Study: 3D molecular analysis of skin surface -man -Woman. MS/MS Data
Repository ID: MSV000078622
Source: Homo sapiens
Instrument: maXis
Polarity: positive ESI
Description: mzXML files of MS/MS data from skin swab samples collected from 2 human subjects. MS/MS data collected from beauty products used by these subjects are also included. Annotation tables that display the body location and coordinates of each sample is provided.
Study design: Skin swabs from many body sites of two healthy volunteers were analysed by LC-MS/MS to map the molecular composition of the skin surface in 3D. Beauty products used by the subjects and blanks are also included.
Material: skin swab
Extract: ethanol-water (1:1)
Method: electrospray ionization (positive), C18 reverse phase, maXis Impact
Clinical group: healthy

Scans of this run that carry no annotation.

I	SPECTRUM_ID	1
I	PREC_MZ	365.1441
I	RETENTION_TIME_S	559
m/z | int
:--- | :---
158.965 | 412
170.156 | 165
178.039 | 263
178.858 | 126
182.827 | 176
196.079 | 154
208.810 | 236
226.949 | 999
226.974 | 214
227.947 | 165
245.110 | 230
252.873 | 187
285.191 | 230
304.825 | 269
326.837 | 214
359.800 | 258
363.088 | 176
363.252 | 236
//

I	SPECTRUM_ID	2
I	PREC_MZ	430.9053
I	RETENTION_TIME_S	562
m/z | int
:--- | :---
129.071 | 214
135.049 | 224
158.964 | 175
210.882 | 205
226.951 | 999
227.958 | 161
228.957 | 229
294.940 | 180
312.232 | 205
320.867 | 244
357.308 | 180
363.224 | 180
365.128 | 297
412.369 | 175
413.380 | 175
429.304 | 146
429.333 | 156
429.362 | 180
//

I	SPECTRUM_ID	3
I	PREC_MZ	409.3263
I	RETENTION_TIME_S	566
m/z | int
:--- | :---
115.848 | 187
122.128 | 114
201.167 | 227
283.308 | 179
296.912 | 231
332.285 | 114
335.157 | 61
406.714 | 154
407.224 | 142
407.341 | 126
409.326 | 999
//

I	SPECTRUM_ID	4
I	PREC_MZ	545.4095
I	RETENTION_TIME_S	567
m/z | int
:--- | :---
123.120 | 666
188.107 | 719
273.980 | 999
275.161 | 631
299.345 | 701
305.162 | 631
341.017 | 771
365.143 | 561
384.146 | 526
405.403 | 789
408.350 | 613
437.277 | 543
447.243 | 508
477.353 | 421
523.985 | 666
542.030 | 719
543.382 | 578
543.445 | 456
//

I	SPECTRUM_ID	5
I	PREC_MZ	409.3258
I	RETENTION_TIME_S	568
m/z | int
:--- | :---
122.141 | 50
270.984 | 201
299.059 | 285
373.385 | 395
388.853 | 235
406.253 | 227
407.209 | 294
407.281 | 327
407.363 | 378
409.327 | 999
//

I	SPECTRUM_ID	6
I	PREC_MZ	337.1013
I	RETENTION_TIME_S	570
m/z | int
:--- | :---
122.104 | 212
163.149 | 164
201.212 | 135
224.092 | 174
260.867 | 193
277.284 | 29
282.281 | 130
289.127 | 159
297.983 | 159
302.774 | 217
303.284 | 48
321.319 | 193
322.279 | 183
322.315 | 236
335.150 | 145
335.194 | 116
337.104 | 999
//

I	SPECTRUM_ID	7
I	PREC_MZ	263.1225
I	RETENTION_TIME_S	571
m/z | int
:--- | :---
222.178 | 330
234.935 | 279
261.112 | 999
261.136 | 838
//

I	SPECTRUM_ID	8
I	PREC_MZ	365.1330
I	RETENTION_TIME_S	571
m/z | int
:--- | :---
79.990 | 49
104.919 | 75
158.962 | 116
160.975 | 42
210.164 | 65
226.953 | 120
227.950 | 43
228.921 | 43
282.746 | 47
294.937 | 53
310.810 | 44
328.819 | 53
340.333 | 42
341.756 | 35
357.031 | 57
363.174 | 55
363.206 | 36
365.136 | 999
//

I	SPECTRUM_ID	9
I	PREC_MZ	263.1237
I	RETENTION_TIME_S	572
m/z | int
:--- | :---
160.181 | 219
167.871 | 266
175.952 | 294
222.193 | 225
230.892 | 219
242.872 | 162
244.889 | 179
247.121 | 214
250.127 | 260
252.782 | 225
261.031 | 370
261.089 | 179
261.125 | 248
263.123 | 999
//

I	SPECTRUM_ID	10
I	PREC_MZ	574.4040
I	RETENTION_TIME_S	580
m/z | int
:--- | :---
150.085 | 199
226.953 | 218
258.768 | 247
269.217 | 242
391.210 | 184
418.340 | 189
437.888 | 228
442.896 | 199
443.294 | 179
455.313 | 209
535.405 | 204
540.839 | 199
570.731 | 291
571.062 | 271
571.373 | 446
572.219 | 204
572.399 | 228
574.398 | 999
//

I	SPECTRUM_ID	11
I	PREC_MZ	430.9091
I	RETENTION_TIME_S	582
m/z | int
:--- | :---
86.994 | 37
128.133 | 44
158.965 | 149
220.975 | 52
226.831 | 44
226.952 | 999
227.958 | 114
277.252 | 41
294.943 | 87
295.046 | 52
312.940 | 37
318.177 | 41
362.927 | 43
388.002 | 37
401.183 | 37
413.374 | 37
429.331 | 46
429.374 | 79
//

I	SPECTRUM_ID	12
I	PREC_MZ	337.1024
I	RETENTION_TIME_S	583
m/z | int
:--- | :---
111.973 | 527
135.004 | 458
158.962 | 625
166.898 | 569
185.184 | 541
213.210 | 735
240.230 | 735
267.028 | 527
270.981 | 430
321.323 | 361
335.178 | 999
//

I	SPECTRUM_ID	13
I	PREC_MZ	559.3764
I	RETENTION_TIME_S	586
m/z | int
:--- | :---
168.080 | 240
216.922 | 160
218.920 | 308
226.953 | 200
311.255 | 280
322.232 | 268
324.889 | 251
352.879 | 154
354.893 | 131
355.077 | 154
381.128 | 223
537.350 | 371
539.650 | 131
556.382 | 183
557.402 | 451
557.457 | 200
557.537 | 217
559.383 | 999
//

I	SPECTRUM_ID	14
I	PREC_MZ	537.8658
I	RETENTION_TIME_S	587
m/z | int
:--- | :---
138.132 | 199
156.801 | 193
226.950 | 193
311.207 | 292
335.216 | 257
341.285 | 199
362.913 | 257
367.742 | 251
404.907 | 181
421.106 | 275
430.928 | 169
534.407 | 175
534.881 | 187
535.024 | 315
535.397 | 269
535.595 | 222
535.899 | 205
537.864 | 999
//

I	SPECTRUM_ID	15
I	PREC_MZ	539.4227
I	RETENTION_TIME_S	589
m/z | int
:--- | :---
155.009 | 295
200.958 | 221
281.038 | 174
336.930 | 228
404.918 | 181
469.348 | 235
497.334 | 194
499.289 | 302
536.008 | 275
536.672 | 302
536.847 | 208
537.232 | 282
537.272 | 282
537.359 | 215
537.440 | 201
537.618 | 268
537.860 | 322
539.429 | 999
//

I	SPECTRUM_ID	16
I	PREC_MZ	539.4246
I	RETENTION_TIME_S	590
m/z | int
:--- | :---
226.887 | 139
226.950 | 198
264.927 | 143
270.316 | 110
272.263 | 121
326.819 | 113
336.040 | 121
336.925 | 165
364.383 | 135
412.273 | 143
469.351 | 150
470.334 | 113
508.866 | 194
536.341 | 95
536.830 | 256
537.250 | 150
537.337 | 165
539.425 | 999
//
